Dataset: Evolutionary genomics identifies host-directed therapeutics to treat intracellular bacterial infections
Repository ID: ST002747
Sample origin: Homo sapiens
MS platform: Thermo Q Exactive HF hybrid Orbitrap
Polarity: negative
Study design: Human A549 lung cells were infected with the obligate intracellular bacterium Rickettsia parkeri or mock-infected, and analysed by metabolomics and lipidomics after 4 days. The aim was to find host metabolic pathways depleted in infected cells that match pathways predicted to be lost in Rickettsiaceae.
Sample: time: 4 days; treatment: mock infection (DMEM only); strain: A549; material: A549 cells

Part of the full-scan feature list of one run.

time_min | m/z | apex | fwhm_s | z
8.32 | 721.6562 | 8.6e5 | 6 | 1
8.32 | 887.6930 | 6.3e5 | 4 | -
8.32 | 726.6188 | 5.2e5 | 4 | -
8.32 | 836.6557 | 3.5e5 | 8 | 1
8.32 | 852.6101 | 1.8e5 | 5 | -
8.33 | 1365.8839 | 1.0e6 | 7 | 1
8.33 | 860.6750 | 3.5e5 | 6 | 1
8.33 | 966.7197 | 3.5e5 | 7 | 1
8.33 | 751.6695 | 3.5e5 | 6 | -
8.33 | 744.6639 | 2.8e5 | 5 | 1
8.33 | 660.6301 | 2.5e5 | 5 | -
8.33 | 820.6106 | 2.3e5 | 4 | 1
8.33 | 814.6345 | 1.1e6 | 5 | 1
8.33 | 1393.9146 | 5.3e5 | 12 | 1
8.33 | 703.6374 | 2.9e5 | 6 | -
8.33 | 774.6265 | 2.3e5 | 6 | -
8.33 | 223.0279 | 1.8e5 | 5 | -
8.34 | 678.6238 | 3.8e5 | 3 | -
8.34 | 865.6539 | 2.0e5 | 6 | -
8.35 | 870.7057 | 8.3e5 | 6 | 1
8.35 | 750.6663 | 8.2e5 | 7 | -
8.35 | 795.6007 | 4.9e5 | 7 | -
8.35 | 690.6428 | 4.8e5 | 6 | 1
8.35 | 671.4457 | 4.0e5 | 6 | 2
8.35 | 775.6301 | 1.8e5 | 8 | -
8.36 | 301.7907 | 4.7e5 | 1 | -
8.36 | 748.6093 | 4.1e5 | 6 | -
8.36 | 673.5925 | 2.9e5 | 7 | -
8.36 | 744.5534 | 2.2e5 | 6 | 1
8.37 | 913.7042 | 3.1e5 | 7 | -
8.37 | 752.6426 | 2.0e5 | 5 | -
8.37 | 783.6555 | 2.0e5 | 4 | -
8.37 | 677.6215 | 1.3e6 | 5 | -
8.37 | 885.7253 | 9.2e5 | 6 | 1
8.37 | 806.6516 | 7.6e5 | 5 | 1
8.37 | 634.6150 | 7.1e5 | 5 | 1
8.37 | 792.6355 | 6.3e5 | 5 | 1
8.37 | 794.5991 | 5.5e5 | 7 | -
8.37 | 804.6412 | 4.5e5 | 5 | 1
8.37 | 765.6377 | 3.7e5 | 7 | 1
